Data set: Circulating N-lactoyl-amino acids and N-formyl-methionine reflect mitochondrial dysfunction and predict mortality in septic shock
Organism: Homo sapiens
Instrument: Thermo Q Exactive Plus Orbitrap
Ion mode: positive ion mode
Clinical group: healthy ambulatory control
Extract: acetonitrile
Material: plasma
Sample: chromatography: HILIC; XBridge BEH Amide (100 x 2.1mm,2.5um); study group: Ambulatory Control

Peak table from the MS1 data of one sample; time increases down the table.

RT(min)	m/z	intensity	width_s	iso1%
1.82	214.089	5.2e4	36	-
1.82	95.085	4.6e4	7	-
1.84	137.071	8.7e5	14	8
1.84	144.102	6.3e5	8	-
1.84	398.326	4.1e5	7	27
1.84	394.295	1.3e5	10	-
1.84	396.310	1.2e5	8	-
1.84	725.555	9.7e4	16	-
1.84	412.305	8.2e4	7	-
1.84	517.331	7.5e4	6	-
1.84	380.360	6.6e4	6	-
1.84	356.124	6.2e4	17	-
1.84	782.461	6.2e4	7	-
1.84	170.071	5.6e4	14	-
1.84	132.044	4.5e4	17	-
1.84	101.073	4.2e4	7	-
1.84	592.468	4.2e4	10	-
1.86	86.060	2.9e5	8	-
1.86	372.310	2.6e5	10	33
1.86	213.098	2.6e5	12	-
1.86	75.100	6.9e4	16	-
1.86	615.244	4.8e4	26	-
1.88	370.295	7.9e5	11	28
1.88	80.049	6.6e5	8	-
1.88	192.159	2.3e5	14	-
1.88	349.139	1.1e5	18	-
1.88	605.236	9.5e4	13	-
1.88	846.664	7.8e4	12	-
1.88	205.086	7.0e4	85	-
1.88	330.246	6.1e4	10	-
1.88	155.106	6.1e4	12	-
1.88	902.813	5.0e4	24	-
1.88	601.281	4.6e4	14	-
1.88	329.005	4.3e4	19	-
1.88	222.098	3.8e4	7	-
1.88	901.801	3.8e4	12	-
1.90	480.344	9.8e5	25	28
1.90	572.370	2.3e5	26	-
1.90	173.071	1.9e5	25	-
1.90	590.321	9.3e4	11	-
1.90	524.329	9.2e4	10	-
1.90	92.037	9.2e4	26	-
1.90	551.389	7.9e4	8	-
1.90	875.787	7.3e4	26	-
1.90	271.242	7.0e4	22	-
1.90	876.798	6.8e4	37	-
1.90	536.296	6.3e4	13	-
1.90	115.050	5.8e4	13	-
1.90	494.361	5.7e4	13	-
1.90	152.070	5.3e4	24	-
1.90	208.133	5.2e4	10	-
1.90	824.650	5.0e4	8	-
1.90	149.071	4.4e4	20	-
1.90	109.101	4.2e4	17	-
1.90	136.062	3.7e4	20	-
1.90	537.374	3.4e4	8	-
1.92	562.327	1.9e5	13	37
1.92	178.089	1.3e5	10	-
1.92	538.386	1.1e5	26	-
1.92	582.295	8.4e4	11	-
1.92	296.135	5.3e4	17	-
1.94	199.001	5.3e5	56	-
1.94	414.336	2.7e5	29	-
1.94	239.149	1.6e5	14	-
1.94	462.201	9.8e4	37	-
1.94	604.408	7.8e4	25	-
1.94	227.175	6.3e4	18	-
1.94	73.076	4.6e4	28	-
1.94	344.227	4.6e4	13	-
1.94	98.071	4.4e4	10	-
1.94	303.218	4.4e4	18	-
1.94	801.678	4.2e4	10	-
1.96	566.321	3.8e5	16	28
1.96	195.122	3.1e5	11	-
1.96	560.310	1.6e5	16	40
1.96	226.180	1.3e5	23	-
1.96	158.060	1.0e5	23	-
1.96	522.223	1.0e5	30	-
1.96	603.395	9.3e4	25	-
1.96	366.263	9.0e4	25	-
1.96	598.265	7.0e4	24	-
1.96	513.337	6.9e4	17	-
1.96	161.018	5.7e4	14	-
1.96	148.039	5.7e4	25	-
1.96	626.391	4.5e4	11	-
1.96	217.107	3.7e4	13	-
1.98	80.049	5.3e5	5	-
1.98	142.086	2.5e5	12	-
1.98	352.165	8.4e4	29	-
1.98	327.008	6.0e4	45	-
1.98	176.139	4.3e4	16	-
1.98	568.409	4.2e4	10	-
1.98	505.349	3.4e4	11	-
2.00	74.096	8.6e5	12	-
2.00	256.175	7.2e4	11	-
2.00	147.055	7.1e4	40	-
2.00	119.085	6.0e4	22	-
2.00	169.122	4.6e4	10	-
2.00	82.052	4.5e4	17	-
2.00	89.071	4.2e4	77	-
2.02	186.125	5.0e4	10	-
2.04	72.081	2.7e5	13	-
2.04	243.181	1.9e5	14	22
2.04	300.200	9.6e4	18	-
2.04	78.173	5.4e4	8	-
2.04	167.106	3.8e4	11	-
2.06	80.049	5.4e5	7	7
2.06	126.091	4.3e5	13	11
2.06	904.589	2.2e5	10	-
2.06	200.996	2.2e5	47	-
2.06	151.096	2.1e5	11	-
2.06	207.110	1.8e5	11	-
2.06	143.118	8.5e4	12	-
2.06	442.352	6.2e4	19	-
2.06	442.160	5.2e4	18	-
2.06	243.134	5.1e4	40	-
2.06	172.072	4.7e4	83	-
2.06	200.128	4.4e4	18	-
2.06	174.112	4.1e4	11	-
2.06	155.081	3.8e4	14	-
2.08	520.372	2.5e5	16	32
2.08	125.107	1.7e5	12	-
2.08	244.190	1.3e5	24	-
2.08	479.331	1.3e5	8	-
2.08	524.403	1.2e5	26	-
2.08	600.281	1.1e5	51	-
2.08	574.317	1.1e5	10	-
2.08	84.284	9.6e4	7	-
2.08	337.142	8.5e4	42	-
2.08	230.186	8.3e4	12	-
2.08	165.066	6.3e4	11	-
2.08	140.011	5.8e4	19	-
2.08	887.561	5.7e4	5	-
2.08	173.128	5.3e4	7	-
2.08	589.301	4.5e4	10	-
2.08	408.179	4.4e4	12	-
2.10	780.455	3.0e5	13	46
2.10	906.598	6.7e4	10	-
2.10	79.021	5.8e4	7	-
2.10	202.143	5.6e4	23	-
2.10	95.085	5.5e4	10	-
2.12	86.096	3.0e5	10	-
2.12	804.454	1.7e5	11	-
2.12	410.326	8.0e4	20	-
2.12	794.469	6.2e4	8	-
2.12	880.589	4.7e4	10	-
2.12	717.588	4.1e4	11	-
2.14	118.086	6.0e5	11	-
2.14	658.286	2.9e5	33	-
2.14	520.403	1.0e5	10	-
2.14	496.216	9.5e4	20	-
2.14	212.118	9.1e4	18	-
2.14	806.468	9.0e4	10	-
2.14	808.485	8.0e4	12	-
2.14	532.338	7.8e4	32	-
2.14	524.318	5.4e4	11	-
2.14	141.066	3.8e4	14	-
2.16	573.373	9.6e4	13	-
2.16	503.334	7.9e4	14	-
2.16	257.303	5.2e4	10	-
2.18	98.984	3.2e5	26	-
2.18	478.196	9.2e4	37	-
2.18	552.402	7.3e4	12	-
2.18	130.333	3.9e4	20	-
2.20	169.097	8.3e5	20	-
2.20	213.148	2.3e5	25	-
2.20	104.071	1.8e5	12	-
2.20	484.331	1.6e5	27	-
2.20	164.074	6.5e4	10	-
2.20	166.062	4.6e4	24	-
2.20	127.030	4.3e4	10	-
2.22	130.159	2.8e5	16	-
2.22	340.248	1.5e5	24	-
2.22	333.144	1.3e5	26	-
2.22	497.392	1.1e5	16	-
2.22	492.308	1.0e5	25	-
2.22	524.329	1.0e5	7	-
2.22	496.420	8.4e4	13	-
2.22	118.068	7.0e4	22	-
2.22	495.979	6.9e4	10	-
2.22	529.312	6.5e4	26	-
2.22	987.639	6.3e4	14	-
2.22	128.070	5.7e4	46	-
2.22	110.183	5.5e4	13	-
2.22	387.293	5.3e4	23	-
2.22	590.323	5.1e4	10	-
2.24	502.331	1.7e5	19	-
2.24	496.709	1.4e5	14	28
2.24	659.290	1.0e5	29	-
2.24	228.232	5.7e4	48	-
2.24	490.355	5.2e4	12	-
2.26	582.423	4.0e5	13	35
2.26	478.330	3.4e5	6	-
2.26	602.392	2.2e5	29	-
2.26	527.379	2.1e5	28	-
2.26	496.280	1.7e5	13	-
2.26	248.185	9.8e4	27	-
2.26	119.086	7.1e4	18	-
2.26	466.292	7.0e4	26	-
2.26	130.586	6.9e4	28	-
